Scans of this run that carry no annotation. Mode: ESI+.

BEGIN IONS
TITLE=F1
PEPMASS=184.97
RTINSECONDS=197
184.969 100
166.959 100
120.024 99
158.963 6
140.953 5
140.996 3
138.034 2
143.959 2
106.037 2
105.033 1
143.935 1
END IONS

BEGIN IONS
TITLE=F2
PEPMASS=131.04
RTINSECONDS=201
120.024 100
112.956 29
98.048 1
78.997 1
END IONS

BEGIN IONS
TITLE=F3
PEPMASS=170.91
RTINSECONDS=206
120.024 100
138.034 4
152.903 3
153.091 1
END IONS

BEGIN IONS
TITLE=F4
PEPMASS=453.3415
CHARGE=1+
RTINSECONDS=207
435.333 100
436.337 60
209.165 39
336.228 23
120.024 21
226.192 12
210.149 9
337.232 8
210.168 6
417.322 5
326.280 3
418.326 3
343.307 2
335.244 2
227.195 2
228.160 2
211.152 1
309.254 1
END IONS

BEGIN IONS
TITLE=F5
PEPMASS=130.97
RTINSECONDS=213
120.024 100
112.956 31
130.966 17
86.018 2
END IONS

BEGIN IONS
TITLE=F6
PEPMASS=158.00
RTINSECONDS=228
120.024 100
106.992 49
116.976 41
139.963 6
138.034 4
140.107 3
78.997 2
117.012 1
125.002 1
END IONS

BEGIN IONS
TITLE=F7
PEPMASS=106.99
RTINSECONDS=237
78.997 100
97.008 13
60.986 3
79.054 1
END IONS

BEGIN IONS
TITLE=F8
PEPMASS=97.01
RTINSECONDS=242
78.997 100
97.008 11
60.986 4
END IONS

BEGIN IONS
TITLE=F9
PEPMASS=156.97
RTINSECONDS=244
120.024 100
138.964 57
94.966 8
138.034 2
112.976 2
113.964 1
122.972 1
END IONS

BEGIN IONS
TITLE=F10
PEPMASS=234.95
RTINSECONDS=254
120.024 100
234.952 20
216.941 15
179.107 13
193.907 3
138.034 2
193.966 2
217.195 2
172.862 2
211.976 2
END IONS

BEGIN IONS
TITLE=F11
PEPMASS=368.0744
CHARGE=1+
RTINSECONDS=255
351.069 100
350.066 55
120.024 49
342.893 4
324.883 3
337.212 3
358.888 2
340.877 2
351.820 2
323.038 1
327.079 1
138.034 1
322.034 1
END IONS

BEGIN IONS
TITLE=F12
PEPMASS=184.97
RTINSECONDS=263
120.024 100
166.959 45
184.969 41
140.953 11
158.963 10
138.034 3
140.996 2
143.959 2
106.037 2
143.935 1
160.959 1
176.974 1
105.033 1
END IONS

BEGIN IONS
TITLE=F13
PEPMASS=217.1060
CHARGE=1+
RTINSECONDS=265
120.024 100
155.070 76
199.097 33
173.081 31
198.931 22
111.044 4
199.018 4
111.080 3
138.034 3
205.925 1
83.085 1
END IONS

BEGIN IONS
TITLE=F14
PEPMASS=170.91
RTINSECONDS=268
120.024 100
152.904 3
138.034 1
END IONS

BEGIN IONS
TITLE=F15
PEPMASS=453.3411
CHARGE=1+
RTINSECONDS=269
435.334 100
209.165 33
436.337 32
336.229 21
120.024 19
226.192 11
210.149 8
417.323 5
210.169 5
337.232 4
326.281 3
335.245 2
343.308 2
418.327 2
228.160 2
227.195 1
211.153 1
227.176 1
END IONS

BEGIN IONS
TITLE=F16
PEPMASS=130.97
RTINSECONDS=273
120.024 100
112.956 42
130.967 22
86.018 2
89.940 1
END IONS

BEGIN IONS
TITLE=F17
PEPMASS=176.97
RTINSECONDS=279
120.024 100
159.071 13
158.962 12
176.972 10
121.101 9
149.023 8
159.945 6
159.081 6
159.117 5
149.039 5
133.008 4
138.034 4
135.117 3
107.086 3
149.096 2
153.946 2
149.133 2
131.085 2
END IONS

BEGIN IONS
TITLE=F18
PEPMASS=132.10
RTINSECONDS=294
88.076 100
120.024 14
114.091 11
130.119 1
126.116 1
63.067 1
54.978 1
END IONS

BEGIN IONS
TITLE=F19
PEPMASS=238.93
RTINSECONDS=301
197.901 100
215.912 50
220.953 45
220.919 42
238.929 40
195.946 23
220.907 22
194.938 20
202.943 12
210.969 11
133.086 10
219.946 9
193.930 9
176.962 8
221.938 8
120.024 7
146.031 7
168.993 7
END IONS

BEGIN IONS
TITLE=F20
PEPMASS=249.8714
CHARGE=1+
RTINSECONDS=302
249.872 100
152.028 73
231.862 66
231.994 36
168.987 19
231.822 14
204.947 13
230.943 11
98.984 10
120.024 5
170.038 4
203.092 3
230.997 3
152.192 3
205.094 3
171.925 3
225.251 3
130.837 3
END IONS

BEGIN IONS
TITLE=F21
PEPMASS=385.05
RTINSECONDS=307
366.800 100
366.755 27
304.799 17
322.811 11
368.076 10
334.237 9
114.875 7
241.787 7
337.127 7
106.095 7
358.893 7
381.128 7
312.838 7
283.118 7
225.922 6
END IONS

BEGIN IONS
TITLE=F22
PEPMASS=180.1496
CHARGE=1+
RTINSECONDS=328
137.107 100
163.123 85
139.123 15
122.097 11
109.076 3
163.902 2
164.857 2
126.916 2
71.905 2
80.955 2
62.026 1
173.064 1
61.935 1
END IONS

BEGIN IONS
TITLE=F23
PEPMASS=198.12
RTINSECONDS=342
154.134 100
181.097 46
111.092 45
180.150 17
155.118 9
156.077 8
161.934 6
138.870 6
55.964 5
123.054 5
50.028 5
END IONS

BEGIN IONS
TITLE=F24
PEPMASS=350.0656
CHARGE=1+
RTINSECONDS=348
322.034 100
304.024 19
350.066 18
340.045 2
307.024 2
END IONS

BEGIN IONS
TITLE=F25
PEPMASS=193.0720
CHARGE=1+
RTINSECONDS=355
176.045 100
166.061 31
150.066 29
165.077 13
150.030 3
133.040 2
174.149 1
END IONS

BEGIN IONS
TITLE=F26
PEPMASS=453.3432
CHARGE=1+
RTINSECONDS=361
436.336 100
435.333 94
209.165 35
336.228 20
226.191 11
337.232 7
210.149 7
210.168 7
417.323 5
418.326 3
326.280 3
343.307 2
335.244 2
227.195 2
211.152 2
228.160 1
344.310 1
325.296 1
END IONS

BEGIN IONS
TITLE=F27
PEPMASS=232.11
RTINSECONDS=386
120.024 100
144.077 13
138.034 11
146.092 9
188.985 4
129.066 3
214.119 3
214.040 1
119.951 1
202.097 1
END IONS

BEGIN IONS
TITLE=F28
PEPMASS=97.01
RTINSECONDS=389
78.997 100
97.008 13
60.986 3
END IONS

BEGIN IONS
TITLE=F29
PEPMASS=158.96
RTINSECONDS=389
140.953 100
158.963 90
120.024 59
138.034 5
106.992 5
132.024 5
116.976 4
118.008 4
150.034 2
136.019 2
140.913 1
141.024 1
END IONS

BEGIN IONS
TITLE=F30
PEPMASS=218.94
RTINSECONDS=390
218.943 100
200.932 63
200.920 23
120.024 20
138.034 3
201.008 1
200.882 1
191.990 1
202.016 1
END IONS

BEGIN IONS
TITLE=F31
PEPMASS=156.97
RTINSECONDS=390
120.024 100
138.964 81
138.034 8
113.107 2
113.964 2
END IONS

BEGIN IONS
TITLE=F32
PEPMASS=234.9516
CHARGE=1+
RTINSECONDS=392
120.024 100
234.952 63
216.941 46
138.034 9
225.960 3
207.985 2
179.107 1
216.982 1
END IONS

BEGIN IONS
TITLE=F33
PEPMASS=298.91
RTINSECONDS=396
298.909 100
280.898 60
120.024 26
138.034 3
289.945 1
271.957 1
END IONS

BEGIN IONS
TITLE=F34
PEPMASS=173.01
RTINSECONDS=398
155.003 100
173.014 92
120.024 86
129.024 7
138.034 7
130.008 5
78.997 5
87.997 5
155.070 3
147.035 3
131.992 3
90.997 3
145.019 2
150.003 2
148.019 2
154.969 1
146.003 1
155.026 1
END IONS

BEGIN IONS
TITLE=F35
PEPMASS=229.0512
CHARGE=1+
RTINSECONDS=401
120.024 100
184.979 26
202.990 8
218.943 7
138.034 7
210.956 6
210.168 5
200.932 4
211.041 4
219.960 3
158.963 2
140.953 2
229.051 2
202.948 2
210.916 2
202.970 2
184.937 2
219.973 2
END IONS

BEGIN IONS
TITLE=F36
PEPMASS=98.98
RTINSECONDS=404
80.993 100
81.045 72
72.044 38
50.003 31
87.088 29
93.122 29
94.073 29
55.056 28
END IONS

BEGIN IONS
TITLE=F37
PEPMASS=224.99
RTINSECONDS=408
206.975 100
120.024 24
202.957 8
215.947 8
183.964 2
201.974 2
105.033 2
147.044 1
206.917 1
138.034 1
END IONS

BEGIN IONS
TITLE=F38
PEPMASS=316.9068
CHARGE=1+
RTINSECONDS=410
120.024 100
306.931 65
282.925 41
273.920 33
307.932 12
298.968 10
283.924 7
300.904 5
236.934 5
264.915 4
274.919 4
288.972 4
291.931 3
313.909 3
304.904 3
298.905 3
316.903 3
298.893 3
END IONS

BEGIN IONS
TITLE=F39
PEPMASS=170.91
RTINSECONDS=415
120.024 100
129.989 10
104.993 9
130.008 8
152.863 6
148.019 5
138.034 4
123.004 4
142.911 3
127.008 3
152.903 3
147.999 3
145.019 2
126.024 1
END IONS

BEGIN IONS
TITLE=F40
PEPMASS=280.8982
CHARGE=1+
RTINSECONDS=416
120.024 100
238.930 25
220.919 24
280.897 19
262.847 12
265.020 9
262.886 6
182.963 6
263.035 4
138.034 4
261.945 4
256.941 3
262.931 3
200.974 3
262.899 2
264.962 2
196.979 2
222.929 1
END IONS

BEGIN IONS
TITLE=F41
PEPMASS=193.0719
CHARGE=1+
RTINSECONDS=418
176.045 100
166.061 36
150.066 31
165.077 13
120.024 4
152.003 3
133.040 3
150.030 2
170.014 1
148.051 1
127.008 1
END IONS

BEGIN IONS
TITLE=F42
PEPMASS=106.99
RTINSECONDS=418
78.997 100
97.008 11
60.987 3
79.054 1
END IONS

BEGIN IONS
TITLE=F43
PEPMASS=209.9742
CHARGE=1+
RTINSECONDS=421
209.974 100
191.964 85
120.024 64
168.948 30
186.958 26
200.002 15
165.975 11
200.969 6
138.034 6
165.053 5
190.969 5
190.922 4
183.985 4
158.964 3
177.053 3
191.923 3
100.112 3
191.906 3
END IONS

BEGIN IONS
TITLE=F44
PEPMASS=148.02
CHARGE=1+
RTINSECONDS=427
120.024 100
130.008 24
148.019 17
138.034 3
131.024 2
121.040 1
120.055 1
END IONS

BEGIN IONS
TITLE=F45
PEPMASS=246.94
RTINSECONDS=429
246.938 100
228.927 60
120.024 39
204.052 9
230.031 5
229.040 4
138.034 1
202.868 1
226.981 1
237.951 1
177.091 1
228.889 1
220.879 1
202.877 1
177.041 1
228.984 1
218.935 1
228.989 1
END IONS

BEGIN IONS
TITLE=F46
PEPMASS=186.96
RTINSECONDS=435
120.024 100
168.948 25
186.958 24
169.019 22
142.966 21
158.964 10
138.034 8
130.008 4
142.975 4
168.922 4
160.019 4
145.930 4
142.086 4
159.023 3
134.003 3
176.974 3
114.972 2
159.035 2
END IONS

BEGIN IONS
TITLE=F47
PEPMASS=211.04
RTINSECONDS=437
120.024 100
169.906 58
193.030 33
187.917 29
194.056 25
211.041 23
191.964 12
192.984 5
138.034 5
170.014 3
192.967 2
150.066 2
184.937 2
200.968 2
182.983 2
184.943 2
158.964 2
166.927 2
END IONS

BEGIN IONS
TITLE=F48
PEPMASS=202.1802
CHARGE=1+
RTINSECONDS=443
120.024 100
146.118 25
184.030 23
138.034 11
174.034 6
123.117 5
192.922 5
184.019 5
130.008 4
183.959 3
62.060 3
184.170 3
183.975 3
186.009 2
199.990 2
175.988 2
181.979 2
189.005 2
END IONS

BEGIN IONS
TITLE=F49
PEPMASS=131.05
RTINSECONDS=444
120.024 100
112.956 13
98.047 2
END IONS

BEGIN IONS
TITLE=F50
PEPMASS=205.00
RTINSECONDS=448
186.993 100
205.004 84
120.024 71
163.959 49
138.964 42
187.030 31
156.974 26
181.970 15
155.990 11
137.980 8
161.014 8
138.034 7
184.030 6
202.040 4
161.951 4
161.980 4
179.990 3
115.008 3
END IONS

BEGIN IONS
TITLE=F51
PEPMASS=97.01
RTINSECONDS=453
78.997 100
97.008 11
60.986 3
END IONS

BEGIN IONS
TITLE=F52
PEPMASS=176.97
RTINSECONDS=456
120.024 100
148.051 14
149.039 11
133.008 10
138.034 9
133.040 6
161.014 6
158.961 6
158.974 5
158.998 5
149.014 5
176.972 4
132.995 4
121.101 4
106.029 3
159.117 3
151.018 2
159.018 2
END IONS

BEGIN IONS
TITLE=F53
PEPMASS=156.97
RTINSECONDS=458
138.964 100
120.024 65
113.964 34
138.034 6
123.002 3
112.956 3
113.107 3
94.966 2
113.997 2
139.112 1
113.018 1
119.951 1
130.008 1
139.075 1
124.039 1
85.040 1
138.908 1
END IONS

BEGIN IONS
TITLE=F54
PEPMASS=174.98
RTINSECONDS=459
120.024 100
157.983 20
147.015 13
138.034 10
157.008 8
118.008 7
157.019 7
130.967 6
165.025 5
136.019 4
157.102 3
115.943 3
155.003 2
131.003 2
147.035 2
173.015 2
112.956 2
162.957 2
END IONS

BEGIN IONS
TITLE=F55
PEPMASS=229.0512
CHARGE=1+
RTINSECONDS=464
120.024 100
184.979 36
211.041 28
229.051 21
210.945 13
202.990 13
138.034 8
210.168 6
218.943 6
211.030 5
201.045 4
200.932 4
202.021 3
211.171 3
145.008 3
158.964 3
186.054 2
211.065 2
END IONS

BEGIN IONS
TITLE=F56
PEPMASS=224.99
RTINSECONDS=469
206.975 100
120.024 32
206.917 21
147.044 5
105.033 5
209.025 4
181.921 3
138.034 3
181.977 3
216.020 2
207.964 2
198.009 2
140.107 2
145.019 2
207.045 2
199.931 1
181.985 1
175.988 1
END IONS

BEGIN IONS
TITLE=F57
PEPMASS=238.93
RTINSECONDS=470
120.024 100
220.918 30
155.003 29
238.929 27
173.014 26
222.970 24
197.901 18
195.930 17
193.030 16
221.909 14
138.034 10
215.912 9
211.040 9
220.990 7
211.990 5
158.964 5
221.025 4
140.953 4
END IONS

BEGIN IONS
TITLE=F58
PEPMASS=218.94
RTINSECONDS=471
120.024 100
200.920 61
218.942 57
200.932 32
201.859 22
202.988 18
138.034 10
201.009 8
195.945 6
177.877 6
156.074 4
204.950 4
202.016 4
191.041 4
175.879 4
196.920 3
161.014 3
200.873 3
END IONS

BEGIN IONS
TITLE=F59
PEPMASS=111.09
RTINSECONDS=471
62.972 100
60.915 99
53.916 95
95.026 94
106.048 92
END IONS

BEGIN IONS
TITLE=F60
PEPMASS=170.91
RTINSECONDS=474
120.024 100
152.904 15
152.863 12
127.008 10
138.034 9
129.959 7
143.987 7
161.998 7
130.008 5
104.993 5
148.018 5
143.974 4
129.989 4
155.974 4
154.050 4
145.019 4
147.969 3
152.980 3
END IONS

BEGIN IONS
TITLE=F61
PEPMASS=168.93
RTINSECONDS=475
120.024 100
102.997 19
127.992 17
140.953 12
141.066 10
127.008 10
158.963 10
138.034 10
123.948 7
145.019 6
150.915 5
125.974 5
142.008 3
151.075 3
121.008 3
141.024 2
140.975 2
77.104 1
END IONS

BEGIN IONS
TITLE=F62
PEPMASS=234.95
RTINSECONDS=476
120.024 100
234.952 68
216.942 45
206.917 37
179.107 31
217.914 24
216.933 14
207.869 14
138.034 10
179.906 6
224.928 4
192.077 4
205.004 3
207.986 3
189.164 2
225.880 2
191.934 2
215.060 2
END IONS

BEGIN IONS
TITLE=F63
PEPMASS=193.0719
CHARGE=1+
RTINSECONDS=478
176.045 100
166.061 43
150.066 29
165.077 12
120.024 3
152.004 3
150.030 3
133.040 3
170.014 2
127.008 2
126.024 1
148.051 1
END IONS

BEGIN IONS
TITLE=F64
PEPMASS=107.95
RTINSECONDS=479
89.940 100
78.997 10
107.950 2
91.054 2
97.008 1
93.070 1
80.050 1
79.054 1
END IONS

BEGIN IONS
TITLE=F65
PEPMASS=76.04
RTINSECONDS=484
59.036 100
65.651 43
58.665 39
65.873 39
73.675 36
68.763 36
54.416 36
52.172 35
54.029 34
68.188 34
64.925 33
59.034 31
66.418 31
68.204 31
65.001 30
56.324 30
END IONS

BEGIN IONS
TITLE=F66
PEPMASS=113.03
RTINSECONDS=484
100.004 100
77.999 90
109.008 70
87.004 61
95.049 56
85.040 55
90.998 52
57.021 50
83.949 42
74.021 42
70.049 41
68.041 39
54.985 38
68.043 37
END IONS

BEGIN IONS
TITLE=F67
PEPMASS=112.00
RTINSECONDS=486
100.004 100
82.997 51
77.999 50
90.998 44
87.004 36
100.001 29
78.988 28
90.996 27
97.932 23
65.910 22
92.047 22
60.021 20
66.084 20
END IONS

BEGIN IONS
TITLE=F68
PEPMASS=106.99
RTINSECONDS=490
78.997 100
97.008 13
88.932 3
60.986 2
79.054 2
88.956 2
66.067 1
91.967 1
87.944 1
83.971 1
END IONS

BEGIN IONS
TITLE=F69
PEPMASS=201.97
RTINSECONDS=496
108.044 100
120.024 20
184.076 9
109.048 3
94.065 2
192.922 2
138.034 2
173.014 1
155.003 1
END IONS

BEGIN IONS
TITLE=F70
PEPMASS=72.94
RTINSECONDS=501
68.713 100
65.199 95
51.582 90
54.596 86
64.113 85
70.336 84
66.441 81
65.410 79
END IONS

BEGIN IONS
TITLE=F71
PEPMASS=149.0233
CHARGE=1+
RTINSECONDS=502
120.024 100
121.040 16
106.029 7
138.034 7
105.012 6
131.049 4
121.008 4
133.014 3
130.966 3
131.024 3
106.992 3
131.008 2
121.028 2
131.085 2
123.064 2
86.102 2
102.895 2
78.031 2
END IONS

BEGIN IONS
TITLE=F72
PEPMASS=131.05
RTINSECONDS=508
120.024 100
112.956 72
103.029 7
74.096 4
75.100 2
93.856 2
76.078 2
72.103 1
66.099 1
102.987 1
102.989 1
71.896 1
END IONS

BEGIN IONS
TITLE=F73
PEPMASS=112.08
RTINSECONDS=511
81.972 100
86.934 98
81.015 95
98.009 92
108.861 91
END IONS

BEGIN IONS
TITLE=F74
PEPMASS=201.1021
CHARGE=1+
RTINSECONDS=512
108.044 100
120.024 25
184.076 9
109.048 6
201.102 4
94.065 3
138.034 1
185.079 1
192.922 1
END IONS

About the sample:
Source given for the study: environmental samples
Acquired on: LTQ Orbitrap Velos Pro
Study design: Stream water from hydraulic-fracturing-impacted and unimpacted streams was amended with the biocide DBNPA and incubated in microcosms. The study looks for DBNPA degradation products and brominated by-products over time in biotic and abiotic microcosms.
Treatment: DBNPA biocide
Microcosm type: biotic
Setting: Laurel stream
Health: hydraulic fracturing impacted
Material: stream water
Time: day 14
Project: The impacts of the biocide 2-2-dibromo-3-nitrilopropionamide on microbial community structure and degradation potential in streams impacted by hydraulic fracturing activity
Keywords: DBNPA, small molecule, bromine, stream water, fracking, metabolite
